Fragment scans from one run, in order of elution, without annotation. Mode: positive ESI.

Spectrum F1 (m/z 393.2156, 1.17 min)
150.0681(386)
164.0852(191)
182.0977(186)
198.0939(211)
212.1102(212)
216.1053(501)
230.1223(999)
307.1528(347)
309.1698(629)
355.1776(270)

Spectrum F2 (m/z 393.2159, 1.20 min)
150.0688(281)
164.0855(159)
212.1106(157)
216.1059(293)
230.1230(999)
307.1541(312)
309.1688(383)
339.1820(106)
355.1764(238)
357.1922(107)

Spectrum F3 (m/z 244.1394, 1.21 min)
84.0502(76)
84.9992(999)
110.0438(82)
120.0545(102)
129.0540(92)
144.0797(197)
187.0560(92)
197.0790(85)
215.0897(143)
228.0599(130)

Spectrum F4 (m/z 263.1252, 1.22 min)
70.0337(999)
71.0370(55)
86.0670(135)
102.0275(159)
120.0555(158)
121.0582(34)
132.0771(67)
155.0959(33)
166.0657(32)
263.1234(43)

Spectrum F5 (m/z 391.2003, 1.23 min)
116.0446(144)
150.0692(290)
164.0864(149)
198.0939(116)
212.1115(220)
216.1059(334)
230.1228(999)
307.1551(293)
309.1691(417)
355.1773(271)

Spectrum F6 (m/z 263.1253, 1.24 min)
70.0335(999)
71.0346(92)
74.0288(55)
86.0674(248)
98.0680(152)
102.0278(271)
120.0558(238)
132.0764(121)
166.0638(58)
263.1239(50)

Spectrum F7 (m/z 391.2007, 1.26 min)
150.0690(299)
164.0853(189)
210.0930(123)
212.1111(216)
216.1059(381)
230.1224(999)
307.1530(401)
309.1686(433)
339.1836(118)
355.1778(400)

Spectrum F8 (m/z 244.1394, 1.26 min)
83.0185(114)
84.0513(87)
84.9988(999)
86.0012(55)
101.0329(69)
185.0624(132)
187.0562(171)
188.0627(51)
209.0136(55)
242.0318(62)

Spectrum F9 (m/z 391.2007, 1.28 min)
116.0450(140)
150.0690(226)
164.0866(131)
212.1102(136)
216.1057(266)
230.1228(999)
231.1272(139)
307.1553(279)
309.1693(418)
355.1766(199)

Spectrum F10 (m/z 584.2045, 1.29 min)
147.0363(379)
149.0525(231)
177.0124(150)
199.0522(129)
231.0281(157)
325.0885(999)
326.0916(250)
327.0883(139)
379.1041(137)
454.1324(254)

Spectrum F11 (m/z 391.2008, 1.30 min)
116.0434(121)
150.0688(208)
164.0863(125)
212.1107(141)
216.1067(202)
230.1227(999)
231.1254(166)
307.1535(362)
309.1695(401)
355.1752(277)

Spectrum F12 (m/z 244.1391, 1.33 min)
83.0191(154)
84.9989(999)
98.9606(26)
101.0331(52)
144.0815(52)
185.0612(134)
187.0557(50)
215.0879(29)
228.0604(48)
244.1392(49)

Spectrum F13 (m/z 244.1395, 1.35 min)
83.0198(215)
84.0153(38)
84.9992(999)
86.0039(43)
101.0312(45)
144.0789(82)
185.0598(126)
191.0096(29)
228.0630(31)
244.1370(34)

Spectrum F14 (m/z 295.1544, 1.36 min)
91.0261(51)
105.0409(32)
119.0241(156)
120.0556(162)
121.0417(28)
136.0515(999)
137.0556(34)
186.0707(68)
232.0822(38)
290.1345(29)

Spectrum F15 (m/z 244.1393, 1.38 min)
83.0193(164)
84.9990(999)
86.0018(30)
101.0315(74)
144.0783(33)
162.0900(22)
185.0616(110)
187.0560(26)
215.0894(20)

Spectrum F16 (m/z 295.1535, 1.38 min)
91.0252(88)
103.0282(25)
119.0233(201)
120.0261(23)
120.0555(193)
132.0769(23)
136.0513(999)
137.0553(64)
186.0751(39)
188.0493(23)

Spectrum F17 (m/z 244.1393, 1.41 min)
83.0191(167)
84.9987(999)
86.0019(45)
101.0301(63)
129.0565(32)
172.9937(27)
185.0622(116)
187.0600(28)
215.0920(37)
244.1389(37)

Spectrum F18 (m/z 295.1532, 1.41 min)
84.0134(23)
91.0259(167)
118.0394(35)
119.0234(211)
120.0275(30)
120.0557(176)
136.0519(999)
137.0552(95)
186.0721(34)
189.0547(38)

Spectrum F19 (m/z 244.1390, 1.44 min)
83.0194(221)
84.0518(50)
84.9991(999)
101.0305(103)
144.0797(47)
185.0608(145)
187.0567(48)
191.0042(57)
215.0887(86)
228.0594(54)

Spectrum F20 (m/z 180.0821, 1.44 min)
91.0239(57)
93.0412(51)
95.0205(48)
103.0272(612)
104.0328(22)
105.0161(38)
120.0557(999)
121.0393(43)
121.0594(122)
175.0762(23)

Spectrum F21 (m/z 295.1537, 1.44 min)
84.0151(47)
91.0257(98)
103.0266(42)
119.0240(200)
120.0555(229)
136.0522(999)
137.0564(35)
188.0528(31)
189.0550(49)
232.0809(30)

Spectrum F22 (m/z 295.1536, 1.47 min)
84.0145(66)
91.0256(120)
119.0236(142)
120.0551(300)
136.0516(999)
137.0543(53)
147.0410(72)
166.0643(73)
186.0718(52)
189.0545(158)

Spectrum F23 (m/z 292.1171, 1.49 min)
120.0560(214)
130.0400(88)
132.0561(85)
136.0521(322)
144.0573(128)
146.0368(445)
159.0697(171)
188.0507(999)
189.0543(72)
205.0798(82)

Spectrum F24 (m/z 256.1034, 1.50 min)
124.0137(161)
124.9970(67)
136.0153(174)
149.0372(45)
150.0330(50)
163.1270(44)
175.0590(77)
192.0833(999)
193.0873(122)
238.0910(404)

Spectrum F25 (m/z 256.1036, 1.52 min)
124.0133(102)
126.0320(65)
136.0157(270)
149.0362(180)
150.0324(230)
175.0553(84)
192.0830(999)
193.0871(62)
194.0985(61)
238.0914(515)

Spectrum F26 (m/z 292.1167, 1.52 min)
95.0307(104)
120.0557(300)
130.0382(112)
132.0572(105)
136.0528(327)
144.0588(233)
146.0372(745)
159.0695(142)
188.0513(999)
246.1150(94)

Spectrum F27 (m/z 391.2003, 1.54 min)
116.0453(109)
164.0854(198)
212.1107(193)
230.1227(999)
231.1260(102)
242.0872(79)
307.1544(298)
309.1685(104)
355.1772(286)
373.1884(96)

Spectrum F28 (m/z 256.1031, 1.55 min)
124.0144(60)
126.0314(62)
136.0153(309)
149.0365(139)
150.0325(126)
163.0536(56)
175.0554(90)
192.0826(999)
193.0866(91)
238.0912(492)

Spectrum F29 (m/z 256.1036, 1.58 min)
124.0141(205)
136.0152(452)
149.0372(291)
150.0335(204)
165.0682(74)
175.0563(125)
178.0650(57)
192.0832(999)
193.0864(101)
238.0924(644)

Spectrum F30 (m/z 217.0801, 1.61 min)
132.0585(21)
143.0499(127)
144.0576(999)
145.0611(127)
155.0370(23)
156.0461(25)

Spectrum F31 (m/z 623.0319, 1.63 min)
393.9631(149)
413.9702(116)
415.9666(121)
455.9824(142)
475.9899(166)
477.9843(331)
540.0038(813)
541.0060(102)
558.0151(264)
623.0319(999)

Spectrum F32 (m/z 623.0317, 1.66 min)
331.9426(89)
393.9632(177)
413.9701(91)
415.9664(103)
455.9828(170)
475.9907(150)
477.9858(289)
540.0028(798)
558.0146(268)
623.0314(999)

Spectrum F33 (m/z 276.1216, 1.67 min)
118.0395(31)
130.0401(52)
132.0574(64)
144.0566(114)
146.0376(551)
147.0417(35)
159.0706(100)
170.0400(92)
188.0511(999)
189.0536(62)

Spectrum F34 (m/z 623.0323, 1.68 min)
331.9445(96)
393.9644(157)
413.9707(95)
415.9676(107)
455.9831(119)
475.9909(173)
477.9850(318)
540.0043(882)
558.0139(283)
623.0319(999)

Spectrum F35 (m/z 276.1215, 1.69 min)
118.0397(71)
132.0579(86)
144.0572(106)
146.0374(455)
147.0410(69)
159.0691(98)
170.0402(88)
188.0516(999)
189.0537(74)
205.0807(55)

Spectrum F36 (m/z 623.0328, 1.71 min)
331.9433(111)
393.9645(193)
413.9698(128)
415.9677(153)
455.9822(168)
475.9909(180)
477.9851(384)
540.0029(908)
558.0156(322)
623.0306(999)

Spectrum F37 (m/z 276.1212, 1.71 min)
118.0397(65)
130.0410(63)
132.0583(69)
144.0578(137)
146.0371(609)
159.0693(123)
170.0390(82)
188.0517(999)
189.0544(97)
205.0789(58)

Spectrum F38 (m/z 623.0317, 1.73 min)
331.9430(97)
393.9637(195)
413.9693(128)
415.9657(122)
455.9825(158)
475.9878(196)
477.9850(312)
540.0031(888)
558.0132(289)
623.0313(999)

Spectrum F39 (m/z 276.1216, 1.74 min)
118.0380(78)
130.0404(63)
132.0570(109)
144.0580(134)
146.0367(515)
147.0387(73)
159.0714(163)
170.0391(62)
188.0515(999)
189.0552(126)

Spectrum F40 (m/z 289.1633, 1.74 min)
84.0519(254)
112.0588(32)
129.0763(29)
130.0631(31)
142.0637(36)
144.0785(999)
145.0822(101)
156.0827(27)
181.0003(25)
287.1396(30)

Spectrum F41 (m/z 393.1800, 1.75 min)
86.0675(132)
116.0441(151)
132.0784(160)
142.0623(560)
150.0322(228)
188.0363(200)
216.0696(767)
230.1234(999)
247.1256(173)
307.1525(242)

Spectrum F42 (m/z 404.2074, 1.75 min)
86.0672(156)
175.0990(375)
199.0874(161)
200.1097(184)
228.0831(186)
288.1881(193)
291.1172(999)
292.1222(190)
345.1576(184)
404.2073(586)

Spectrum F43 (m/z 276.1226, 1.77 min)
118.0396(168)
132.0563(148)
144.0580(269)
146.0369(839)
158.0613(71)
159.0682(84)
170.0384(101)
188.0509(999)
189.0556(75)
230.1223(76)

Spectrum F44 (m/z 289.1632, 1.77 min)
84.0509(380)
95.0293(62)
130.0611(233)
130.9794(71)
142.0637(163)
144.0791(999)
145.0794(77)
154.9792(115)
199.0076(79)
217.0241(98)

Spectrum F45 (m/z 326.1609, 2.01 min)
110.0446(102)
120.0562(41)
209.0752(49)
229.1384(73)
253.1398(59)
262.1404(98)
265.1411(30)
280.1522(999)
281.1564(120)
326.1602(127)

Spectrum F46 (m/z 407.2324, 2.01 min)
164.0849(423)
199.0900(362)
210.0960(155)
212.1109(365)
230.1216(999)
231.1239(151)
323.1850(859)
324.1862(174)
353.1975(158)
371.2091(375)

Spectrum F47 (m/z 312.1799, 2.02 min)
95.0304(87)
110.0434(333)
156.0794(67)
248.1612(82)
251.1608(92)
266.1729(999)
267.1565(83)
267.1722(113)
268.1878(66)
312.1828(318)

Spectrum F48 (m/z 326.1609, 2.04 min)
110.0446(143)
209.0725(43)
229.1395(38)
253.1403(47)
262.1395(117)
265.1392(42)
280.1526(999)
281.1551(98)
282.1564(43)
326.1621(162)

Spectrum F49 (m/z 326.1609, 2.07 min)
70.0350(67)
95.0316(57)
110.0454(147)
183.1267(43)
229.1409(84)
262.1428(79)
265.1438(50)
280.1526(999)
281.1522(131)
326.1607(145)

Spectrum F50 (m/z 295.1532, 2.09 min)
91.0254(145)
119.0234(171)
120.0256(20)
120.0547(61)
136.0517(999)
137.0555(99)

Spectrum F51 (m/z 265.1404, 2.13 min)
70.0340(34)
72.0495(338)
73.0527(31)
91.0263(28)
103.0288(144)
116.0451(159)
120.0553(999)
121.0573(76)
136.0390(31)
166.0649(85)

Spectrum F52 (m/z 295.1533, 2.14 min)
91.0258(167)
102.0276(23)
119.0235(243)
120.0281(25)
120.0553(146)
121.0387(23)
132.0571(42)
136.0518(999)
137.0550(71)
166.0654(34)

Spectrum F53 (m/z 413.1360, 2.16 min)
116.0448(36)
120.0403(34)
129.0786(28)
130.0248(32)
136.0378(999)
137.0389(69)
162.0194(705)
163.0223(68)
281.0863(306)
282.0886(50)

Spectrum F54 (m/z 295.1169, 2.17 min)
74.0294(38)
91.0262(172)
102.0270(199)
119.0235(222)
120.0553(805)
132.0565(212)
136.0513(999)
137.0558(83)
166.0652(190)
178.0671(77)

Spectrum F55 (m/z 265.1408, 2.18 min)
70.0343(52)
72.0484(144)
84.0520(46)
103.0266(198)
107.0224(34)
116.0442(168)
120.0554(999)
121.0573(68)
129.0781(42)
166.0637(38)

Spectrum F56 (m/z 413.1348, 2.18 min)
110.0439(75)
116.0440(82)
120.0398(58)
136.0382(999)
137.0388(80)
162.0199(795)
163.0237(69)
184.0531(199)
281.0862(303)
282.0888(65)

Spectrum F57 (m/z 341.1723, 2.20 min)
95.0315(85)
122.0456(346)
178.0677(53)
182.0723(999)
183.0763(66)
192.1185(65)
210.1321(97)
238.1278(120)
256.1389(113)
296.1736(140)

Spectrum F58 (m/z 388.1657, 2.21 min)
95.0559(95)
138.1050(94)
144.0781(99)
156.1171(252)
170.0394(69)
180.1197(82)
198.1298(595)
216.1417(999)
217.1442(82)
246.1175(77)

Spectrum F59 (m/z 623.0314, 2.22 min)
331.9431(115)
393.9633(185)
413.9703(145)
415.9653(140)
455.9825(183)
475.9893(230)
477.9839(417)
540.0037(960)
558.0146(312)
623.0316(999)

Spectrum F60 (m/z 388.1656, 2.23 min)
84.0150(146)
129.0788(126)
130.0253(119)
152.1210(95)
156.1163(247)
180.1184(151)
196.1149(120)
198.1305(607)
216.1420(999)
217.1475(104)

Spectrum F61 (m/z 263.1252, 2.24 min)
70.0333(70)
84.9991(44)
86.0676(30)
103.0277(118)
116.0450(244)
120.0551(999)
121.0602(67)
149.0482(36)
170.0755(57)
202.0697(45)

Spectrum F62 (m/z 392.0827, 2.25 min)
84.0148(598)
130.0257(999)
133.0250(470)
234.0806(265)
240.9399(114)
247.0214(152)
267.0343(133)
332.0585(114)
350.0530(393)
351.0531(131)

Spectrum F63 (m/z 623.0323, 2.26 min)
331.9429(90)
393.9634(155)
413.9702(102)
415.9664(84)
455.9839(127)
475.9895(136)
477.9854(321)
540.0038(799)
558.0153(260)
623.0310(999)

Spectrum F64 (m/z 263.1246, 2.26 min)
70.0326(57)
84.0509(48)
86.0673(71)
103.0264(120)
110.0445(71)
116.0452(318)
120.0546(999)
121.0563(48)
129.0788(41)
141.0801(34)

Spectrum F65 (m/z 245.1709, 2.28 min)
84.0162(68)
84.0516(68)
84.9997(122)
86.0674(999)
120.0580(65)
132.0787(106)
134.0732(61)
187.0585(70)
215.0923(91)
228.0634(61)

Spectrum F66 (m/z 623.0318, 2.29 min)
393.9624(166)
413.9718(113)
415.9647(84)
455.9819(107)
475.9895(173)
477.9855(275)
540.0039(818)
541.0081(102)
558.0148(258)
623.0316(999)

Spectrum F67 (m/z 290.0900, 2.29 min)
91.0254(551)
103.0263(170)
107.0225(122)
124.0143(165)
131.0250(98)
198.0734(67)
226.0699(999)
227.0731(100)
272.0779(881)
273.0828(109)

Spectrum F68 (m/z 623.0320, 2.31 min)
393.9653(147)
413.9716(123)
415.9659(110)
455.9838(150)
475.9891(178)
477.9852(334)
540.0031(795)
541.0047(96)
558.0154(249)
623.0317(999)

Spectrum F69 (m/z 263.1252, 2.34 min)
70.0334(85)
93.0410(23)
103.0267(159)
116.0450(303)
117.0501(22)
120.0554(999)
121.0588(84)

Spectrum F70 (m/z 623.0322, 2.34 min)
331.9447(78)
393.9630(135)
413.9702(93)
415.9655(93)
455.9836(130)
475.9892(185)
477.9860(308)
540.0039(767)
558.0146(255)
623.0316(999)

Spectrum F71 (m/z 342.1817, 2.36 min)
114.0290(78)
192.1199(216)
210.1316(550)
211.1353(78)
238.1282(427)
256.1403(618)
270.1570(87)
296.1734(557)
324.1692(102)
342.1812(999)

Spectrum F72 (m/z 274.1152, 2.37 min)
96.0162(62)
97.0000(69)
114.0290(149)
126.0303(140)
164.0856(99)
182.0979(999)
183.1016(93)
200.1100(220)
210.0947(59)
228.1072(384)

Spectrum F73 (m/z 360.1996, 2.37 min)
70.0335(158)
116.0454(142)
120.0558(127)
129.0778(171)
177.1288(275)
269.1973(218)
296.1731(152)
324.1703(204)
342.1814(999)
343.1850(123)

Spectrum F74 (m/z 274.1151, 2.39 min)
96.0156(56)
97.0000(79)
114.0289(207)
126.0306(110)
164.0849(108)
182.0977(999)
183.1014(102)
200.1102(243)
210.0949(80)
228.1066(340)

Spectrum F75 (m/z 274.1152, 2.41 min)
97.0006(100)
114.0290(169)
126.0306(106)
140.0476(64)
164.0864(72)
182.0980(999)
183.1008(71)
200.1098(230)
216.1422(134)
228.1070(319)

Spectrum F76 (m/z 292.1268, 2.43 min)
84.0513(75)
97.0007(84)
114.0295(167)
126.0305(105)
164.0860(84)
182.0973(999)
183.1012(113)
200.1106(356)
210.0935(120)
228.1068(431)

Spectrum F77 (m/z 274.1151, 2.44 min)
97.0003(80)
99.0160(116)
126.0304(202)
154.0269(74)
156.0581(79)
164.0854(78)
182.0978(999)
183.1003(117)
200.1097(261)
228.1061(301)

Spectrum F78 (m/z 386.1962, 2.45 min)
70.0339(203)
84.0511(205)
86.0670(385)
110.0453(266)
116.0449(436)
129.0782(398)
143.0954(260)
171.0917(233)
338.2001(239)
384.2135(999)

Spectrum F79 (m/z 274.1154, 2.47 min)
84.0517(101)
97.0006(111)
99.0157(100)
108.0186(95)
126.0299(237)
140.0479(109)
182.0976(999)
183.1010(105)
200.1096(239)
228.1062(291)

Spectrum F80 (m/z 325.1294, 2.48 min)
70.0331(297)
84.0507(280)
110.0445(195)
116.0450(165)
120.0555(281)
129.0784(126)
132.0413(585)
164.0722(999)
215.1212(358)
229.1371(164)

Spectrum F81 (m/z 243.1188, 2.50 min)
70.0336(117)
84.0140(437)
84.0512(118)
86.0668(999)
105.0440(103)
110.0444(152)
132.0782(278)
144.0580(89)
187.0534(180)
215.0901(136)

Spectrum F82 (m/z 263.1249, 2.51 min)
70.0342(57)
84.0506(22)
93.0403(25)
103.0266(139)
116.0448(283)
120.0552(999)
121.0590(77)
129.0787(24)

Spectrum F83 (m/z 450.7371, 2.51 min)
70.0343(211)
86.0668(354)
110.0455(281)
116.0449(332)
156.0545(220)
183.1297(999)
189.0678(368)
211.1267(286)
217.0663(189)
366.1922(192)

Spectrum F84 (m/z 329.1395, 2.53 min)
70.0338(84)
91.0261(122)
119.0237(201)
120.0559(75)
136.0519(999)
137.0555(61)
154.0987(55)
169.1139(54)
229.1391(85)
265.1410(86)

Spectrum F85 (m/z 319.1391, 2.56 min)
84.0516(311)
86.0668(197)
116.0441(260)
120.0546(252)
130.0250(166)
142.0270(999)
160.0391(503)
185.1095(194)
199.0892(310)
213.1056(494)

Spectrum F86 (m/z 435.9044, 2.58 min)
70.0337(279)
84.0509(296)
86.0675(562)
110.0450(240)
116.0444(507)
129.0778(645)
157.1124(999)
169.1141(225)
185.1080(242)
209.0758(235)

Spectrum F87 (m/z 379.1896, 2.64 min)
86.0662(331)
117.0291(971)
120.0553(955)
127.0614(370)
129.0770(588)
136.0517(334)
141.0787(421)
169.0762(406)
186.1037(981)
243.0719(999)

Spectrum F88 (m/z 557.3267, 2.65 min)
70.0338(203)
84.0512(220)
86.0673(196)
129.0775(999)
136.0529(179)
171.0921(182)
216.1173(612)
311.1628(226)
424.2492(290)
442.2607(472)

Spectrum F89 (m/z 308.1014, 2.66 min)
91.0253(218)
119.0470(233)
120.0554(504)
130.0406(473)
132.0566(238)
156.0585(446)
198.0726(301)
216.0846(999)
234.0963(327)
262.0935(503)

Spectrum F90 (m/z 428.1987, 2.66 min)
84.0512(70)
86.0673(173)
110.0445(62)
116.0447(62)
124.9754(73)
129.0771(81)
130.0625(96)
158.0970(107)
184.0539(999)
185.0562(81)

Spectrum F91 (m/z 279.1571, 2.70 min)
84.0147(146)
86.0664(85)
99.0400(214)
103.0278(63)
110.0442(64)
120.0551(999)
121.0589(80)
166.0677(116)
186.0732(56)
202.1037(236)

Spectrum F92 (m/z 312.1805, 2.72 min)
83.0305(68)
95.0323(148)
110.0447(845)
130.0395(49)
156.0556(139)
238.1493(50)
250.0903(123)
266.1727(999)
267.1743(119)
312.1809(363)

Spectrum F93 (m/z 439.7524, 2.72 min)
86.0672(205)
116.0453(139)
157.1117(999)
169.1126(136)
185.1088(345)
186.1039(181)
209.0756(184)
214.1015(138)
229.1380(158)
283.1634(198)

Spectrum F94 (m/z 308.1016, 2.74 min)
91.0262(235)
119.0474(273)
120.0551(501)
130.0411(474)
132.0560(255)
156.0583(427)
198.0720(328)
216.0848(999)
234.0975(540)
262.0936(583)

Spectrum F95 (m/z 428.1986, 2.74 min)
70.0336(67)
86.0670(208)
104.0800(229)
110.0445(112)
116.0452(98)
124.9750(96)
136.0516(69)
184.0539(999)
185.0571(67)
428.1996(129)

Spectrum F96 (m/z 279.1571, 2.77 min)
86.0670(104)
93.0397(20)
103.0271(114)
110.0446(23)
120.0554(999)
121.0596(86)
166.0639(22)

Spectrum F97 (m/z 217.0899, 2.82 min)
83.0193(380)
99.0168(92)
101.0317(224)
111.0175(753)
113.0340(244)
127.0510(148)
155.0480(999)
156.0521(84)
173.0604(414)
217.0885(73)

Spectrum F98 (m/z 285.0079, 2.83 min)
70.0339(137)
84.0515(48)
92.0208(735)
108.0175(999)
129.9930(91)
155.9896(703)
156.9915(49)
224.1481(91)
266.1727(249)
267.1740(56)

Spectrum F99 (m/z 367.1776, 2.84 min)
86.0669(109)
110.0435(199)
120.0551(130)
135.0432(221)
136.0489(88)
146.0369(94)
148.0528(513)
208.0789(999)
320.1745(113)
367.1742(106)

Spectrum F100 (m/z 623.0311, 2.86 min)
331.9428(86)
393.9632(157)
413.9708(127)
415.9644(122)
455.9811(151)
475.9907(192)
477.9850(309)
540.0032(830)
558.0155(268)
623.0315(999)

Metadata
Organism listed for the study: Several mushrooms species
MS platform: impact HD
Extract: methanol
Setting: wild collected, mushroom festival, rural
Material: mushroom fruiting body tissue
Dataset: Mount Pisgah Mushrooms 2019 Samples
